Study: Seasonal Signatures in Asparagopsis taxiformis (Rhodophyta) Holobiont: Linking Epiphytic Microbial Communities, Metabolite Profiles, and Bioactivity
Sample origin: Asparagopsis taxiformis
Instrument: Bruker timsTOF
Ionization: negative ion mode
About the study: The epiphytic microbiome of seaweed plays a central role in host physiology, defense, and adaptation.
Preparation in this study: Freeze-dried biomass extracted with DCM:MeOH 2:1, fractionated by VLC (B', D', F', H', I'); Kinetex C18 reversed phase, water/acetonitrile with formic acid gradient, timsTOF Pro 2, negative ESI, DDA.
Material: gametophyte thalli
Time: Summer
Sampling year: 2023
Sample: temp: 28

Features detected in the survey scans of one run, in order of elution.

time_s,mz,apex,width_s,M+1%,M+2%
864,815.5821,1.1e3,8,-,-
865,375.2936,2.8e3,28,-,-
865,172.9581,2.4e3,42,-,-
865,225.1865,2.2e3,4,-,-
865,449.2942,1.9e3,25,-,-
865,468.2890,1.8e3,34,-,-
865,216.8332,1.5e3,21,-,-
865,512.3616,1.2e3,12,-,-
866,351.3269,2.0e3,17,-,-
866,453.2708,2.0e3,26,-,-
866,184.8638,1.5e3,20,-,-
866,704.2993,1.4e3,13,-,-
867,174.8871,1.4e3,15,-,-
867,642.5750,1.3e3,11,-,-
868,343.2677,1.7e3,30,-,-
868,240.0789,1.6e3,26,-,-
869,519.3905,3.7e3,22,49,-
869,467.2312,2.4e3,39,-,-
869,213.1857,2.0e3,7,-,-
869,529.4623,1.9e3,28,-,-
869,465.2239,1.3e3,14,-,-
870,312.2913,3.0e3,29,-,-
870,677.5494,2.8e3,29,48,46
870,814.5765,2.5e3,41,-,-
870,587.3389,1.7e3,18,-,-
870,686.3086,1.2e3,6,-,-
870,299.0448,1.2e3,15,-,-
870,391.3111,1.2e3,9,-,-
872,511.3598,3.0e3,29,-,-
872,701.5934,2.5e3,28,47,-
872,307.1957,2.3e3,37,-,-
872,221.0675,1.9e3,32,-,-
872,617.4825,1.8e3,24,-,-
873,429.2474,2.5e3,50,-,-
873,687.5779,1.1e3,6,-,-
874,444.2444,3.3e3,30,-,-
874,789.5287,1.9e3,27,-,-
875,284.2600,2.4e3,31,-,-
876,700.3248,2.1e3,36,-,-
878,239.2020,3.1e3,6,-,-
878,489.2687,1.3e3,6,-,-
888,180.9264,1.8e3,13,-,-
889,261.0600,1.4e3,15,-,-
